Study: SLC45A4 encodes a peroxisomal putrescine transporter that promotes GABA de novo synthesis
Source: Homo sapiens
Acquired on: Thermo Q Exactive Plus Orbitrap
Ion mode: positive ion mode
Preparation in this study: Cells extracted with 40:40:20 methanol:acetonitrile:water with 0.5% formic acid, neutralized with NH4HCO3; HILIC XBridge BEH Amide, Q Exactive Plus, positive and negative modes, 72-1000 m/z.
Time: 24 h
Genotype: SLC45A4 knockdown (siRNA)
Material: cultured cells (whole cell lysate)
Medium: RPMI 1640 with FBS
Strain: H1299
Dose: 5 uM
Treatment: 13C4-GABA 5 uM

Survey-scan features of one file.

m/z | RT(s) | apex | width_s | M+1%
165.965 | 357 | 5.9e4 | 40 | -
114.055 | 357 | 5.8e4 | 11 | -
222.112 | 357 | 5.7e4 | 40 | -
258.039 | 357 | 5.1e4 | 8 | -
98.072 | 357 | 4.1e4 | 90 | -
257.192 | 357 | 3.9e4 | 10 | -
232.049 | 357 | 3.7e4 | 4 | -
222.079 | 358 | 2.6e5 | 9 | -
258.082 | 358 | 5.3e4 | 8 | -
388.211 | 358 | 4.8e4 | 33 | -
476.285 | 358 | 1.6e5 | 8 | 28
163.968 | 358 | 1.1e5 | 40 | -
157.097 | 358 | 1.0e5 | 8 | -
282.100 | 358 | 7.1e4 | 7 | -
271.199 | 358 | 5.8e4 | 7 | -
206.102 | 358 | 5.4e4 | 8 | -
337.142 | 358 | 5.0e4 | 4 | -
159.970 | 358 | 4.8e4 | 43 | -
324.274 | 358 | 4.7e4 | 7 | -
155.154 | 358 | 3.2e4 | 10 | -
263.106 | 358 | 2.7e5 | 9 | 12
77.100 | 358 | 6.1e4 | 8 | -
166.048 | 358 | 5.3e4 | 16 | -
222.185 | 358 | 4.4e4 | 6 | -
406.160 | 358 | 3.9e4 | 7 | -
361.073 | 358 | 3.9e4 | 4 | -
300.024 | 358 | 3.2e4 | 2 | -
247.166 | 359 | 2.2e5 | 120 | -
239.087 | 359 | 1.9e5 | 8 | -
118.077 | 359 | 9.0e4 | 8 | -
126.118 | 359 | 6.7e4 | 8 | -
103.087 | 359 | 4.3e4 | 36 | -
163.125 | 359 | 3.4e4 | 4 | -
391.188 | 359 | 9.6e4 | 7 | 40
141.998 | 359 | 6.6e4 | 42 | -
329.101 | 359 | 4.8e4 | 5 | -
140.107 | 359 | 4.4e4 | 60 | -
166.135 | 359 | 4.2e4 | 9 | -
99.056 | 359 | 4.2e4 | 55 | -
97.076 | 359 | 3.9e4 | 7 | -
273.189 | 359 | 3.8e4 | 32 | -
243.054 | 359 | 3.6e4 | 2 | -
141.138 | 359 | 3.2e4 | 4 | -
407.165 | 359 | 2.0e5 | 7 | -
164.141 | 359 | 1.3e5 | 8 | -
100.087 | 359 | 1.1e5 | 43 | -
415.206 | 359 | 1.0e5 | 7 | -
170.154 | 359 | 8.2e4 | 8 | -
247.128 | 359 | 8.0e4 | 8 | -
489.155 | 359 | 5.6e4 | 7 | -
505.133 | 359 | 5.3e4 | 8 | -
186.112 | 359 | 4.3e4 | 9 | -
142.006 | 359 | 3.9e4 | 39 | -
143.081 | 359 | 3.8e4 | 8 | -
144.076 | 359 | 3.4e4 | 9 | -
193.002 | 359 | 3.3e4 | 3 | -
336.146 | 359 | 3.3e4 | 4 | -
121.087 | 360 | 9.6e4 | 7 | -
484.325 | 360 | 7.5e4 | 8 | -
362.210 | 360 | 7.0e4 | 5 | -
272.200 | 360 | 5.6e4 | 260 | -
434.113 | 360 | 4.7e4 | 5 | -
196.004 | 360 | 4.5e4 | 36 | -
193.150 | 360 | 4.5e4 | 12 | -
182.992 | 360 | 4.2e4 | 21 | -
84.045 | 360 | 4.0e4 | 229 | -
174.123 | 360 | 3.9e4 | 5 | -
196.118 | 360 | 3.5e4 | 5 | -
117.068 | 360 | 2.4e5 | 9 | -
129.128 | 360 | 2.2e5 | 8 | -
187.120 | 360 | 1.5e5 | 7 | -
354.169 | 360 | 1.4e5 | 4 | -
240.109 | 360 | 6.7e4 | 7 | -
232.011 | 360 | 4.9e4 | 8 | -
523.176 | 360 | 4.8e4 | 6 | -
347.144 | 360 | 4.7e4 | 4 | -
113.071 | 360 | 4.3e4 | 168 | -
157.974 | 360 | 1.2e5 | 43 | -
297.159 | 360 | 1.2e5 | 6 | -
332.123 | 360 | 9.0e4 | 8 | -
374.092 | 360 | 8.0e4 | 7 | -
128.125 | 360 | 6.2e4 | 7 | -
257.143 | 360 | 5.9e4 | 4 | -
115.123 | 360 | 5.8e4 | 39 | -
399.228 | 360 | 3.5e4 | 5 | -
122.108 | 360 | 3.4e4 | 4 | -
237.169 | 360 | 3.3e4 | 3 | -
202.143 | 360 | 3.3e4 | 3 | -
215.109 | 361 | 1.2e5 | 5 | -
85.077 | 361 | 4.8e4 | 43 | -
241.101 | 361 | 3.4e4 | 5 | -
134.118 | 361 | 1.6e5 | 51 | -
275.118 | 361 | 1.2e5 | 8 | -
158.972 | 361 | 7.0e4 | 40 | -
122.099 | 361 | 7.0e4 | 8 | -
408.309 | 361 | 5.4e4 | 11 | -
289.613 | 361 | 4.5e4 | 4 | -
377.628 | 361 | 4.3e4 | 3 | -
138.091 | 361 | 3.9e4 | 7 | -
140.986 | 361 | 3.5e4 | 6 | -
